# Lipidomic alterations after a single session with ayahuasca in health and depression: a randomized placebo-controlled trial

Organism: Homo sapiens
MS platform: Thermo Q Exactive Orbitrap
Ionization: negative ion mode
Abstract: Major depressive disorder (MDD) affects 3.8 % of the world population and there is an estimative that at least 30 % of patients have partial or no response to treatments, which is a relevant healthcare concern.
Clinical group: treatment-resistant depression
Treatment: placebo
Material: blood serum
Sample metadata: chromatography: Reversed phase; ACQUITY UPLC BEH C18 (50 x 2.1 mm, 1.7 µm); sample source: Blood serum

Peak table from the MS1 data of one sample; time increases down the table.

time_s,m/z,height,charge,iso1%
67,396.146,8.3e4,-,-
67,796.355,6.6e4,-,-
68,793.381,1.9e5,1,50
68,519.223,1.2e5,-,-
68,125.900,9.1e4,-,-
68,175.954,7.4e4,-,-
68,212.090,3.0e5,-,-
68,246.075,1.4e5,-,-
68,146.972,1.3e5,-,-
68,172.965,8.9e4,-,-
68,285.207,8.5e4,-,-
68,294.179,6.9e4,-,-
68,336.894,6.0e4,-,-
69,314.873,9.5e4,-,-
69,453.169,9.3e4,-,-
69,147.045,6.2e4,-,-
69,337.965,6.2e4,-,-
70,116.072,3.6e5,-,-
70,198.075,1.7e5,-,-
70,144.028,1.6e5,-,-
71,170.043,1.2e5,-,-
71,125.900,9.7e4,-,-
71,114.056,2.6e5,-,-
71,197.155,9.6e4,-,-
71,196.059,9.5e4,-,-
71,345.016,7.5e4,-,-
71,407.187,7.1e4,-,-
71,137.991,6.8e4,-,-
71,327.000,6.8e4,-,-
71,146.918,6.4e4,-,-
72,410.162,8.8e4,-,-
72,199.053,6.6e4,-,-
73,230.039,1.4e5,-,-
73,146.960,1.3e5,-,-
73,332.884,1.3e5,-,-
73,356.976,1.3e5,-,-
73,189.013,9.6e4,-,-
73,168.023,6.1e4,-,-
74,141.012,3.3e5,-,-
74,467.312,1.1e5,-,-
